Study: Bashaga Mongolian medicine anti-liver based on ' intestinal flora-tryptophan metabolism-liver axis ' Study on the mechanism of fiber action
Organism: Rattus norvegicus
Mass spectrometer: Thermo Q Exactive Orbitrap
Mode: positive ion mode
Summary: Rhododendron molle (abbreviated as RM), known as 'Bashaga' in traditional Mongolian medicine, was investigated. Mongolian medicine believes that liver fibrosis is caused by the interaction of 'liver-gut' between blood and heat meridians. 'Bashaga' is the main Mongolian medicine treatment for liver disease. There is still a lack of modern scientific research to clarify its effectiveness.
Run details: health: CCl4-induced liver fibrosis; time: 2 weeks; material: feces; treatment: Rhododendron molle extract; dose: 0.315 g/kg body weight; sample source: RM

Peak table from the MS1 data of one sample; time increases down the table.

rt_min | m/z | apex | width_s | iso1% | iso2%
5.97 | 442.302 | 3.7e5 | 19 | - | -
5.97 | 184.003 | 3.6e5 | 36 | - | -
5.97 | 432.383 | 3.5e5 | 15 | - | -
5.97 | 579.349 | 3.2e5 | 8 | - | -
5.97 | 201.976 | 3.2e5 | 8 | - | -
5.97 | 603.364 | 3.1e5 | 12 | - | -
5.97 | 475.304 | 2.9e5 | 21 | - | -
5.97 | 317.210 | 2.6e5 | 25 | - | -
5.97 | 407.294 | 2.5e5 | 27 | - | -
5.97 | 432.280 | 2.4e5 | 8 | - | -
5.97 | 497.288 | 2.4e5 | 25 | - | -
5.97 | 124.039 | 2.2e5 | 86 | - | -
5.97 | 491.336 | 2.1e5 | 73 | - | -
5.97 | 191.106 | 2.1e5 | 21 | - | -
6.01 | 439.357 | 1.5e6 | 10 | - | -
6.01 | 369.347 | 1.4e6 | 6 | - | -
6.01 | 414.297 | 1.0e6 | 8 | - | -
6.01 | 405.312 | 9.5e5 | 10 | - | -
6.01 | 277.180 | 9.0e5 | 8 | - | -
6.01 | 399.212 | 7.3e5 | 10 | - | -
6.01 | 388.305 | 6.6e5 | 15 | - | -
6.01 | 421.343 | 5.6e5 | 17 | - | -
6.01 | 158.961 | 4.9e5 | 71 | - | -
6.01 | 383.329 | 4.8e5 | 8 | - | -
6.01 | 102.536 | 4.6e5 | 77 | - | -
6.01 | 457.367 | 4.5e5 | 43 | - | -
6.01 | 132.081 | 4.2e5 | 15 | - | -
6.01 | 319.227 | 4.2e5 | 10 | - | -
6.01 | 447.346 | 3.7e5 | 10 | - | -
6.01 | 315.232 | 3.2e5 | 10 | - | -
6.01 | 263.164 | 2.9e5 | 15 | - | -
6.01 | 486.230 | 2.5e5 | 12 | - | -
6.01 | 130.967 | 2.3e5 | 62 | - | -
6.01 | 467.338 | 2.1e5 | 17 | - | -
6.01 | 313.237 | 2.0e5 | 21 | - | -
6.04 | 332.315 | 1.5e6 | 12 | - | -
6.04 | 107.086 | 7.9e5 | 15 | - | -
6.04 | 120.026 | 2.5e5 | 73 | - | -
6.08 | 389.268 | 2.6e6 | 13 | 27 | -
6.08 | 337.251 | 2.3e6 | 11 | 27 | -
6.08 | 582.342 | 2.0e6 | 9 | 35 | -
6.08 | 261.221 | 1.8e6 | 9 | - | -
6.08 | 288.289 | 1.6e6 | 11 | - | -
6.08 | 431.315 | 1.4e6 | 17 | - | -
6.08 | 484.363 | 7.0e5 | 9 | - | -
6.08 | 604.324 | 5.2e5 | 13 | - | -
6.08 | 111.522 | 4.8e5 | 32 | - | -
6.08 | 254.284 | 4.6e5 | 13 | - | -
6.08 | 137.060 | 3.3e5 | 15 | - | -
6.11 | 356.279 | 2.2e6 | 9 | - | -
6.11 | 314.305 | 1.8e6 | 13 | 16 | -
6.11 | 469.331 | 1.5e6 | 21 | - | -
6.11 | 272.295 | 1.2e6 | 17 | 23 | -
6.11 | 470.333 | 8.6e5 | 19 | - | -
6.11 | 172.169 | 3.4e5 | 13 | - | -
6.11 | 360.310 | 3.0e5 | 9 | - | -
6.11 | 179.143 | 2.0e5 | 13 | - | -
6.15 | 406.343 | 1.2e6 | 11 | - | -
6.15 | 572.363 | 1.1e6 | 17 | 30 | -
6.15 | 451.320 | 6.1e5 | 34 | 19 | -
6.15 | 329.247 | 5.7e5 | 13 | - | -
6.15 | 444.318 | 3.2e5 | 40 | - | -
6.15 | 464.421 | 2.9e5 | 9 | - | -
6.15 | 577.317 | 2.4e5 | 15 | - | -
6.15 | 307.263 | 2.2e5 | 19 | - | -
6.15 | 555.336 | 2.2e5 | 9 | - | -
6.19 | 387.289 | 1.4e6 | 9 | - | -
6.19 | 243.211 | 1.3e6 | 15 | 22 | -
6.19 | 471.311 | 8.8e5 | 19 | 36 | -
6.19 | 485.325 | 8.4e5 | 19 | 33 | -
6.19 | 492.353 | 7.2e5 | 11 | 30 | -
6.19 | 369.278 | 6.6e5 | 9 | - | -
6.19 | 229.195 | 6.0e5 | 19 | - | -
6.19 | 304.300 | 5.7e5 | 9 | - | -
6.19 | 550.446 | 5.3e5 | 9 | - | -
6.19 | 382.243 | 4.9e5 | 13 | - | -
6.19 | 313.273 | 4.1e5 | 19 | - | -
6.19 | 513.319 | 3.8e5 | 22 | - | -
6.19 | 415.283 | 3.5e5 | 15 | - | -
6.19 | 181.122 | 3.3e5 | 22 | - | -
6.19 | 293.247 | 3.1e5 | 22 | - | -
6.19 | 299.201 | 2.6e5 | 9 | - | -
6.19 | 398.314 | 2.2e5 | 26 | - | -
6.19 | 239.164 | 1.9e5 | 43 | - | -
6.19 | 271.205 | 1.8e5 | 25 | - | -
6.22 | 407.331 | 2.5e6 | 11 | 31 | -
6.22 | 415.320 | 1.8e6 | 19 | - | -
6.22 | 441.372 | 1.6e6 | 9 | - | -
6.22 | 367.299 | 1.5e6 | 9 | - | -
6.22 | 426.405 | 1.1e6 | 11 | - | -
6.22 | 423.362 | 1.1e6 | 9 | - | -
6.22 | 484.275 | 9.4e5 | 11 | - | -
6.22 | 317.247 | 9.2e5 | 13 | - | -
6.22 | 201.164 | 7.6e5 | 22 | - | -
6.22 | 424.329 | 6.7e5 | 13 | - | -
6.22 | 195.138 | 5.2e5 | 19 | - | -
6.22 | 285.242 | 5.2e5 | 13 | - | -
6.22 | 311.698 | 5.1e5 | 9 | - | -
6.22 | 256.300 | 4.8e5 | 17 | - | -
6.22 | 217.195 | 4.0e5 | 11 | - | -
6.22 | 642.369 | 3.8e5 | 34 | - | -
6.22 | 253.216 | 3.2e5 | 9 | - | -
6.22 | 447.309 | 3.1e5 | 43 | - | -
6.22 | 235.206 | 3.0e5 | 9 | - | -
6.22 | 528.264 | 3.0e5 | 11 | - | -
6.22 | 233.190 | 2.1e5 | 9 | - | -
6.22 | 533.308 | 2.1e5 | 25 | - | -
6.26 | 299.258 | 2.4e6 | 17 | 21 | -
6.26 | 177.164 | 1.7e6 | 9 | - | -
6.26 | 339.252 | 1.6e6 | 15 | - | -
6.26 | 475.341 | 1.4e6 | 13 | 35 | -
6.26 | 189.164 | 1.4e6 | 13 | 15 | -
6.26 | 263.237 | 1.4e6 | 17 | 20 | -
6.26 | 333.167 | 1.4e6 | 7 | - | -
6.26 | 321.257 | 1.2e6 | 15 | 30 | -
6.26 | 215.179 | 1.2e6 | 17 | 16 | -
6.26 | 175.148 | 1.1e6 | 19 | - | -
6.26 | 237.112 | 1.1e6 | 7 | - | -
6.26 | 135.117 | 1.1e6 | 13 | - | -
6.26 | 209.117 | 1.0e6 | 7 | - | -
6.26 | 147.117 | 1.0e6 | 15 | - | -
6.26 | 281.247 | 9.9e5 | 17 | - | -
6.26 | 411.326 | 9.5e5 | 19 | - | -
6.26 | 247.169 | 9.4e5 | 11 | - | -
6.26 | 369.261 | 9.1e5 | 15 | - | -
6.26 | 133.101 | 8.2e5 | 17 | - | -
6.26 | 395.331 | 7.9e5 | 11 | - | -
6.26 | 466.335 | 7.6e5 | 9 | - | -
6.26 | 261.185 | 6.9e5 | 15 | - | -
6.26 | 429.336 | 6.7e5 | 27 | 30 | -
6.26 | 203.179 | 6.5e5 | 17 | - | -
6.26 | 149.133 | 6.3e5 | 24 | - | -
6.26 | 249.185 | 6.1e5 | 15 | - | -
6.26 | 442.353 | 5.8e5 | 9 | - | -
6.26 | 187.148 | 5.6e5 | 17 | - | -
6.26 | 223.169 | 5.4e5 | 28 | - | -
6.26 | 293.175 | 5.4e5 | 11 | - | -
6.26 | 121.101 | 5.2e5 | 13 | - | -
6.26 | 716.369 | 4.9e5 | 15 | - | -
6.26 | 207.174 | 4.9e5 | 13 | - | -
6.26 | 515.336 | 4.8e5 | 15 | - | -
6.26 | 460.350 | 4.7e5 | 22 | - | -
6.26 | 245.226 | 4.7e5 | 17 | - | -
6.26 | 377.320 | 4.5e5 | 13 | - | -
6.26 | 193.159 | 4.5e5 | 22 | - | -
6.26 | 449.326 | 4.2e5 | 13 | - | -
6.26 | 231.174 | 4.2e5 | 17 | - | -
6.26 | 529.272 | 3.9e5 | 11 | - | -
6.26 | 163.148 | 3.8e5 | 28 | - | -
6.26 | 199.148 | 3.6e5 | 19 | - | -
6.26 | 400.329 | 3.3e5 | 19 | - | -
6.26 | 243.174 | 3.1e5 | 13 | - | -
6.26 | 317.268 | 3.1e5 | 15 | - | -
6.26 | 175.112 | 2.8e5 | 25 | - | -
6.26 | 490.246 | 2.7e5 | 11 | - | -
6.26 | 191.143 | 2.6e5 | 19 | - | -
6.26 | 499.304 | 2.5e5 | 32 | - | -
6.26 | 217.159 | 2.4e5 | 17 | - | -
6.26 | 529.316 | 2.3e5 | 24 | - | -
6.26 | 303.232 | 2.2e5 | 38 | - | -
6.26 | 229.159 | 2.1e5 | 24 | - | -
6.26 | 447.272 | 1.9e5 | 22 | - | -
6.26 | 498.306 | 1.8e5 | 17 | - | -
6.26 | 554.281 | 1.8e5 | 9 | - | -
6.26 | 415.356 | 1.8e5 | 26 | - | -
6.29 | 418.331 | 2.6e6 | 9 | 26 | -
6.29 | 239.143 | 7.6e5 | 17 | 41 | -
6.29 | 532.368 | 6.9e5 | 11 | - | -
6.29 | 488.246 | 6.7e5 | 9 | - | -
6.29 | 531.273 | 6.6e5 | 15 | 29 | 37
6.29 | 248.148 | 6.4e5 | 15 | - | -
6.29 | 401.232 | 6.1e5 | 13 | - | -
6.29 | 245.153 | 6.1e5 | 9 | - | -
6.29 | 357.302 | 5.9e5 | 11 | - | -
6.29 | 207.138 | 4.3e5 | 13 | - | -
6.29 | 839.510 | 4.1e5 | 9 | - | -
6.29 | 530.431 | 4.0e5 | 13 | - | -
6.29 | 191.179 | 3.7e5 | 17 | - | -
6.29 | 237.185 | 3.4e5 | 13 | - | -
6.29 | 219.138 | 3.1e5 | 24 | - | -
6.29 | 441.225 | 3.0e5 | 9 | - | -
6.29 | 446.334 | 2.4e5 | 26 | - | -
6.29 | 518.279 | 2.2e5 | 9 | - | -
6.29 | 521.347 | 1.8e5 | 17 | - | -
6.33 | 266.284 | 1.6e6 | 9 | - | -
6.33 | 471.347 | 1.5e6 | 15 | 33 | -
6.33 | 344.316 | 9.7e5 | 13 | - | -
6.33 | 595.348 | 8.5e5 | 11 | 42 | -
6.33 | 550.410 | 8.4e5 | 9 | - | -
6.33 | 398.326 | 7.5e5 | 11 | - | -
6.33 | 335.258 | 6.8e5 | 11 | - | -
6.33 | 270.279 | 5.3e5 | 17 | - | -
6.33 | 296.295 | 4.0e5 | 13 | - | -
6.33 | 519.312 | 3.2e5 | 15 | - | -
6.33 | 155.993 | 2.2e5 | 28 | - | -
6.33 | 401.268 | 2.1e5 | 11 | - | -
6.37 | 314.305 | 1.8e6 | 11 | - | -
6.37 | 328.321 | 1.7e6 | 15 | 27 | -
6.37 | 387.193 | 8.0e5 | 9 | - | -
6.37 | 386.326 | 5.9e5 | 13 | - | -
